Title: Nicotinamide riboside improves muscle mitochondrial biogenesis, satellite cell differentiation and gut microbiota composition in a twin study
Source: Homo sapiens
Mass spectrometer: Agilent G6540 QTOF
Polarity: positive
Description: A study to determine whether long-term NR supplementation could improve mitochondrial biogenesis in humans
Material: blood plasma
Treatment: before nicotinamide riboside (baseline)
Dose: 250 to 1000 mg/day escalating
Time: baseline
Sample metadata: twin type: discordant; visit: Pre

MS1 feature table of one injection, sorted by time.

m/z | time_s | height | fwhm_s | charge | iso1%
181.170 | 262 | 3.9e2 | 10 | - | -
239.149 | 263 | 8.3e2 | 24 | - | -
359.125 | 263 | 7.3e2 | 30 | - | -
229.197 | 263 | 5.7e2 | 3 | - | -
316.324 | 263 | 5.7e2 | 10 | - | -
473.135 | 263 | 5.7e2 | 5 | - | -
198.160 | 263 | 4.5e2 | 9 | - | -
196.024 | 263 | 4.4e2 | 14 | - | -
103.955 | 263 | 2.0e3 | 49 | - | -
115.086 | 263 | 1.8e3 | 5 | - | -
402.097 | 263 | 6.9e2 | 6 | - | -
322.285 | 263 | 6.4e2 | 19 | - | -
351.329 | 263 | 4.5e2 | 21 | - | -
151.096 | 264 | 2.1e3 | 48 | - | -
222.109 | 264 | 7.0e2 | 10 | - | -
153.101 | 264 | 4.6e2 | 8 | - | -
72.081 | 265 | 1.5e3 | 3 | - | -
428.383 | 265 | 6.8e2 | 15 | - | -
242.222 | 265 | 5.2e2 | 12 | - | -
128.080 | 265 | 5.1e2 | 5 | - | -
90.935 | 265 | 4.9e2 | 12 | - | -
262.254 | 265 | 4.5e2 | 7 | - | -
430.161 | 265 | 4.4e2 | 13 | - | -
381.337 | 265 | 5.5e2 | 12 | - | -
300.147 | 266 | 6.8e2 | 2 | - | -
171.149 | 266 | 5.2e2 | 11 | - | -
211.143 | 266 | 5.0e2 | 11 | - | -
82.945 | 266 | 4.3e2 | 5 | - | -
130.086 | 266 | 1.8e3 | 4 | - | -
299.139 | 266 | 9.5e2 | 3 | - | -
363.313 | 266 | 6.3e2 | 6 | - | -
358.095 | 266 | 5.5e2 | 10 | - | -
96.922 | 266 | 5.1e2 | 16 | - | -
392.289 | 266 | 4.8e2 | 7 | - | -
197.129 | 266 | 3.9e2 | 24 | - | -
395.358 | 267 | 7.5e2 | 6 | - | -
336.317 | 267 | 7.3e2 | 11 | - | -
513.419 | 267 | 6.8e2 | 9 | - | -
202.180 | 267 | 5.7e2 | 4 | - | -
122.054 | 268 | 6.8e2 | 7 | - | -
237.233 | 268 | 6.5e2 | 15 | - | -
295.209 | 268 | 4.6e2 | 5 | - | -
385.353 | 268 | 4.3e2 | 7 | - | -
109.076 | 268 | 5.4e2 | 18 | - | -
199.131 | 268 | 5.2e2 | 6 | - | -
195.185 | 268 | 4.8e2 | 3 | - | -
212.145 | 269 | 9.5e2 | 18 | - | -
203.065 | 269 | 7.7e2 | 13 | - | -
225.125 | 269 | 6.6e2 | 2 | - | -
280.238 | 269 | 4.6e2 | 11 | - | -
153.138 | 269 | 3.8e2 | 16 | - | -
312.326 | 269 | 7.3e2 | 18 | - | -
644.493 | 269 | 5.5e2 | 10 | - | -
263.138 | 270 | 7.3e2 | 2 | - | -
251.155 | 270 | 4.0e2 | 9 | - | -
111.091 | 270 | 3.7e2 | 12 | - | -
202.118 | 271 | 1.2e3 | 5 | - | -
199.128 | 271 | 7.7e2 | 5 | - | -
142.097 | 271 | 6.7e2 | 21 | - | -
365.346 | 271 | 3.9e2 | 12 | - | -
237.169 | 271 | 6.1e2 | 19 | - | -
601.468 | 271 | 5.3e2 | 24 | - | -
155.082 | 271 | 4.5e2 | 10 | - | -
229.196 | 271 | 4.1e2 | 4 | - | -
165.111 | 271 | 3.9e2 | 10 | - | -
628.503 | 271 | 3.9e2 | 10 | - | -
527.434 | 272 | 7.6e2 | 13 | - | -
180.049 | 272 | 5.1e2 | 15 | - | -
196.109 | 272 | 1.6e3 | 4 | - | -
176.011 | 272 | 1.2e3 | 4 | - | -
141.102 | 272 | 4.1e2 | 15 | - | -
160.037 | 273 | 1.3e3 | 4 | - | -
275.102 | 273 | 8.2e2 | 2 | - | -
381.340 | 273 | 4.4e2 | 10 | - | -
133.080 | 273 | 4.2e2 | 5 | - | -
114.055 | 274 | 1.3e3 | 26 | - | -
158.068 | 274 | 9.2e2 | 15 | - | -
794.546 | 274 | 7.1e2 | 5 | 1 | 68
394.163 | 274 | 6.1e2 | 7 | - | -
364.142 | 274 | 5.5e2 | 3 | - | -
195.188 | 274 | 5.2e2 | 5 | - | -
69.069 | 274 | 4.8e2 | 3 | - | -
257.221 | 274 | 5.6e2 | 24 | - | -
565.566 | 274 | 4.9e2 | 26 | - | -
391.341 | 274 | 4.3e2 | 8 | - | -
227.173 | 275 | 9.6e2 | 18 | - | -
145.102 | 275 | 4.0e2 | 9 | - | -
186.123 | 276 | 4.2e2 | 13 | - | -
538.538 | 276 | 4.7e2 | 23 | - | -
300.203 | 276 | 4.1e2 | 5 | - | -
392.287 | 277 | 4.7e2 | 11 | - | -
358.094 | 277 | 4.4e2 | 6 | - | -
285.299 | 277 | 4.4e2 | 21 | - | -
174.124 | 277 | 6.2e2 | 6 | - | -
708.498 | 277 | 5.4e2 | 15 | - | -
149.022 | 277 | 4.4e2 | 11 | - | -
288.228 | 277 | 3.9e2 | 6 | - | -
213.197 | 277 | 3.8e2 | 5 | - | -
377.325 | 278 | 6.5e2 | 8 | - | -
224.128 | 279 | 1.2e3 | 13 | - | -
